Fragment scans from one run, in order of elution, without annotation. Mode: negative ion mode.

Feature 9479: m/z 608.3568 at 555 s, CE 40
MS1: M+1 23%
215.1390 100
89.0232 75
300.9873 26
64.0251 8

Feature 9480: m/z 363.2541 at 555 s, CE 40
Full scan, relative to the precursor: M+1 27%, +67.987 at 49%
363.2543 100
158.9777 30
130.9823 15
226.9665 13
300.9948 11
295.2309 8
114.9889 6
345.2470 4
342.9938 3
302.9902 3
322.9961 3
56.0795 2

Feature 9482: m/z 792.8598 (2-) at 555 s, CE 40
300.9823 100
221.6925 49
221.7131 37
221.6700 36
551.8086 30
1158.2294 30
301.0478 30
389.3939 28
145.5071 27
502.5443 27
653.3628 26
335.0675 26
536.7157 24

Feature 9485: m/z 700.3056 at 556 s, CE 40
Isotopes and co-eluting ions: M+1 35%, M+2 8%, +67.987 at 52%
112.9846 100
300.9748 38
301.0175 20
205.1512 11
409.8580 10
96.1019 10

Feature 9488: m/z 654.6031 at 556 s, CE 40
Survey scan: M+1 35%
300.9923 100
654.6064 92
309.3214 23
355.3250 9
611.9639 9
213.2258 8
149.9616 7
147.9332 7

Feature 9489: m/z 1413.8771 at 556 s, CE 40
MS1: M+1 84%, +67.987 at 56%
300.9749 100
711.0101 42
301.0169 34
112.9840 22
1083.4142 15
381.3864 15
279.2306 15
1209.5325 15
542.9074 14
352.3803 13

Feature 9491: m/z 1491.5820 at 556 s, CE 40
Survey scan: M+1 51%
300.9823 100
112.9840 25
711.4376 20
248.9614 17
301.0230 12
600.9359 12
711.5491 12
994.0280 11
189.0553 11
126.0408 10

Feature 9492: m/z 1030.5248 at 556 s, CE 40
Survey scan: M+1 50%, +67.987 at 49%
300.9821 100
711.1238 35
155.9767 21
444.1166 20
158.9593 20
587.4856 18
325.9065 18
261.1198 17

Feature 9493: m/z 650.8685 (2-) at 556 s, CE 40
300.9800 100
174.9546 66
221.6883 59
115.9191 58
221.7084 58
130.9423 45
1010.1088 35
161.4532 34
169.7919 33
103.3564 33
97.9559 32
196.7223 31
111.1952 26

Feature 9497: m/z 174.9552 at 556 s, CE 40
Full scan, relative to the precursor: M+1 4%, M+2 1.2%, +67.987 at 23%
146.9602 100
118.9651 31
174.9553 16
160.9760 5

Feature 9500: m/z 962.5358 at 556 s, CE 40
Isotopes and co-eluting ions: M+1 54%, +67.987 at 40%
300.9941 100
709.6807 28
112.9854 27
149.0368 12

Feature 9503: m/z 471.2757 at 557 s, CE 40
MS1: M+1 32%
453.2644 100
206.0573 53
427.3287 33
301.0097 31
300.9681 20
179.0355 15
205.0524 13
409.3211 11
219.0687 10
230.1929 10
70.0597 8

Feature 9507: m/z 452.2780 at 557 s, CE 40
255.2330 100
452.2787 51
112.9846 13
78.9579 11
196.0376 8
216.9016 6
248.9606 5

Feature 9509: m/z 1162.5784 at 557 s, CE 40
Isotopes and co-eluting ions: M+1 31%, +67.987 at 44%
300.9800 100
710.5187 34
279.2365 33
507.2800 33
301.0226 25
84.0306 14
82.8985 11

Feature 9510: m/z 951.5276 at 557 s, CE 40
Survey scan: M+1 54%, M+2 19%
214.7567 100
300.9901 42
951.5382 30
221.1192 23
330.3665 12
115.0209 11
149.0975 10

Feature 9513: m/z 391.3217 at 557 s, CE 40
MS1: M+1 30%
391.3220 100
301.0011 10
302.9891 3
92.9967 2
255.2365 2
227.0446 2

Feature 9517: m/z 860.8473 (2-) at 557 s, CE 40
301.0051 100
281.2480 78
241.0115 68
279.2333 67
280.2360 56
282.2520 45
713.7549 43
152.9941 31
300.9632 23
142.6190 12
1694.9303 12
1375.5360 11
222.9993 11
1052.5955 11
168.3401 10

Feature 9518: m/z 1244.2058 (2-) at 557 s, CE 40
213.4579 100
213.4828 51
301.0089 28
213.4971 7
502.7363 7
369.3892 7
198.4047 6
213.5401 6

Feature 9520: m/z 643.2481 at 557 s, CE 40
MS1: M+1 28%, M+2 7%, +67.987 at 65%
507.2728 100
279.2333 61
152.9970 21
300.9738 14
301.0086 12
78.9581 9
193.0422 8
459.9818 8

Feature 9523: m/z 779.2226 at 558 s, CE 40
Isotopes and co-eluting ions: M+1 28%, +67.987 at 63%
214.2307 100
300.9803 30
214.2563 15
279.2360 12
152.9956 10
183.1732 9
299.6982 8
645.4252 8
189.8334 7
62.0522 7

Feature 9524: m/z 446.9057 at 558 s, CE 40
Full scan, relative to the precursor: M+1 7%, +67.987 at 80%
174.9552 100
123.0440 49
146.9601 47
242.9427 42
124.0472 19
81.0334 15
300.9945 9
174.9767 7
186.9386 6
310.9556 5
225.0083 5

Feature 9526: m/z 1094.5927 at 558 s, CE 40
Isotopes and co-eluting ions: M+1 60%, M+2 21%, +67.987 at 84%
300.9973 100
507.2792 68
279.2372 56
300.9353 29
976.5018 23
1066.1998 21
584.8530 20
78.9581 19
404.1939 18
117.0281 18
221.8002 15

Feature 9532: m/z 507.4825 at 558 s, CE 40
279.2330 100
152.9949 34
78.9579 16
214.0663 7
227.0325 5

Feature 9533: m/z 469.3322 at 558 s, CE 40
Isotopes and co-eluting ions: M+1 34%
469.3325 100
214.0315 16
214.0689 15
300.9789 11
112.9858 10
241.2213 8
425.3478 6
214.0984 4
214.0034 3
53.0437 3
248.9639 3
108.1465 3
94.9262 2

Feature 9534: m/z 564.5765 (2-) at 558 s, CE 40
504.3100 100
279.2330 95
224.0690 9
78.9579 8

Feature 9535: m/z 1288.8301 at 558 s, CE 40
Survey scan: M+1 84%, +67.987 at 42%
507.2717 100
279.2336 70
112.9841 29
301.0117 25
300.9754 24
152.9951 23
162.0303 13
352.0405 12
512.0927 12

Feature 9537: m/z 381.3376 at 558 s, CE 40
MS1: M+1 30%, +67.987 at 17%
381.3388 100
335.3322 35
214.8921 14
301.0007 5
360.9985 5
214.9299 5
313.2773 5
146.9617 5
174.9574 4
176.9615 4
340.9914 3
152.9965 3
326.2295 3
214.9973 3
214.9629 2
65.9944 2
214.8537 2

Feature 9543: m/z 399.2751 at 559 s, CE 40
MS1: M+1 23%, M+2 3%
300.9726 100
301.0154 64
379.0268 33
257.1277 27
90.9002 21

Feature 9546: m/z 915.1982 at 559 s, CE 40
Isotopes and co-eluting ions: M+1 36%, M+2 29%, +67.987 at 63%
214.0831 100
301.0111 13
214.1080 12
300.9704 10
71.9699 6
126.0448 6

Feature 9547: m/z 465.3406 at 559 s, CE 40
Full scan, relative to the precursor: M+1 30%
465.3413 100
300.9727 17
337.1907 13
301.0168 10
205.1625 9
351.2056 5
337.1478 4
261.0194 3
72.0098 2
132.0373 2
160.1241 2

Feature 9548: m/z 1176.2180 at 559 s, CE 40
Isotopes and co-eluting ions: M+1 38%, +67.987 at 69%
300.9767 100
301.0357 45
712.5320 27
300.9182 24
112.9850 24
399.7964 23
572.2791 19
284.7833 19

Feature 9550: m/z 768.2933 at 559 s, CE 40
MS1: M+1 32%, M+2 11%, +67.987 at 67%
279.2331 100
281.2484 60
280.2359 49
78.9578 20
300.9998 19
112.9859 13
710.0814 6

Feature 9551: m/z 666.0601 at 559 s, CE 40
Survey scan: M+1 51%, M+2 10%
666.0591 100
219.7998 31
184.0423 25
300.9886 10
74.0064 7
588.8881 7
352.9340 6
221.0634 6
248.1901 5

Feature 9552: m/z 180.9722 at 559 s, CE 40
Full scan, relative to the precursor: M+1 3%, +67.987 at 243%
112.9845 100

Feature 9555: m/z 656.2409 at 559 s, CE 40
300.9965 100
255.2327 63
452.2814 53
112.9855 27
520.2805 19
70.9106 14
265.7862 12
340.7215 11
159.1148 11

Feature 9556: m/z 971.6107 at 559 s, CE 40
213.8090 100
213.7889 93
300.9736 82
255.2366 62
213.8303 50
452.2869 45
301.0190 23
213.7689 22
213.8578 22
213.8838 21
711.0953 16
660.2816 16
213.9685 14
136.0093 13
246.0910 13
81.9972 12

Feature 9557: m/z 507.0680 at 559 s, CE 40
279.2331 100
152.9951 34
78.9579 16
213.7845 9
213.8105 7

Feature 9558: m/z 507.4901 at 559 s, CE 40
279.2329 100
152.9949 32
78.9579 15
227.0324 4

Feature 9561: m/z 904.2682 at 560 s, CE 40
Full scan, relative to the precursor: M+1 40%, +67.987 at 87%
300.9899 100
710.8252 21
710.6910 21
112.9855 14
81.9732 10

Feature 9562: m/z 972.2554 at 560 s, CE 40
214.8283 100
214.8019 79
255.2331 72
452.2859 54
300.9965 53
112.9866 20
230.2492 13

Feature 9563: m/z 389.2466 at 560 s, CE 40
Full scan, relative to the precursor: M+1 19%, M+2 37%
253.2172 100
300.9830 66
349.0023 26
368.9948 17
152.9962 17
251.8337 15
367.7572 13
131.0847 13
65.0102 13

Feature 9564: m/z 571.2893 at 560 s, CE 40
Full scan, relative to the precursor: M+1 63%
571.2894 100
152.9951 55
255.2330 43
78.9580 28
213.8110 27
213.7904 25
300.9815 19
213.8344 10
241.0149 10
213.7676 7
315.0528 7
213.7714 5
223.0027 5
213.8593 4
56.0187 3

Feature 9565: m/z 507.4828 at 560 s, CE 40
279.2331 100
152.9950 32
78.9579 12

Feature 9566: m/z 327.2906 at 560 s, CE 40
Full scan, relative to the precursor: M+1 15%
327.2906 100
300.9947 21
190.9310 9
102.9489 9
146.9398 9
306.9840 4
242.9887 3
240.9907 2
143.1484 2

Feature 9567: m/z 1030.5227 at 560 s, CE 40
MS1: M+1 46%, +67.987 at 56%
301.0081 100
300.9672 57
710.3347 51
112.9859 30
789.1906 29
753.5887 28
932.3861 25
781.5479 24
957.2202 23
81.0708 23
435.3318 21

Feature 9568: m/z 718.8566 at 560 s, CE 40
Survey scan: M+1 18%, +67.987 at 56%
301.0012 100
710.0620 17
281.2508 16
705.8613 15
204.9937 15
710.1879 15

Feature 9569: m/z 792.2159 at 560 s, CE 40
301.0068 100
710.5588 42
300.9663 41
549.0700 30
129.9670 27
484.3408 25
107.0520 23
308.1995 21
407.4885 21
349.3032 21

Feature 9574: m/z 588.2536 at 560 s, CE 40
255.2332 100
452.2787 79
216.1268 37
520.2687 25
112.9843 17
196.0400 13
78.9585 8
301.0078 8
300.9703 8
248.9637 4

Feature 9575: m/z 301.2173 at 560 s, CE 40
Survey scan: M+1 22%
301.2172 100
283.2065 6
164.9261 3
240.9925 2
252.9935 2
281.0088 1
136.9329 1
216.9906 1
280.9837 1
232.9848 1
284.9966 1
192.9917 1
261.0016 1

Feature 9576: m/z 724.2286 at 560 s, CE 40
300.9921 100
255.2375 60
711.2908 33
520.2777 29
112.9856 25
243.8465 17
510.4364 17
83.0966 14

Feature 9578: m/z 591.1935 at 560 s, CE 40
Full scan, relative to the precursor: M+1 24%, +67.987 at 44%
152.9951 100
78.9578 47
112.9844 31
220.9831 28
455.2182 22
300.9712 17
301.0150 14
347.2252 13
174.9788 12
279.2366 12
310.9554 11
186.9403 10
192.9895 8
329.0020 7
248.9630 7
260.9783 7
242.9681 6
328.9625 6
250.9664 5
545.2017 5
591.1960 5
164.9268 4

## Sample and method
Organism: Triticum aestivum
Instrument: Thermo Q Exactive HF-X Orbitrap
Study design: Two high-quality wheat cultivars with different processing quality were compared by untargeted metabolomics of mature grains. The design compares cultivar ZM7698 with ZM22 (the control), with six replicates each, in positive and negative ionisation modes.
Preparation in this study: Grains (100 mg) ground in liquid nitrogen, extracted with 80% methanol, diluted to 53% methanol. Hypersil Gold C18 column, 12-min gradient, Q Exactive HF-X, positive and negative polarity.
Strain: Zhoumai 22
Material: grain
Method: negative polarity, C18
Extract: 80% methanol
Title: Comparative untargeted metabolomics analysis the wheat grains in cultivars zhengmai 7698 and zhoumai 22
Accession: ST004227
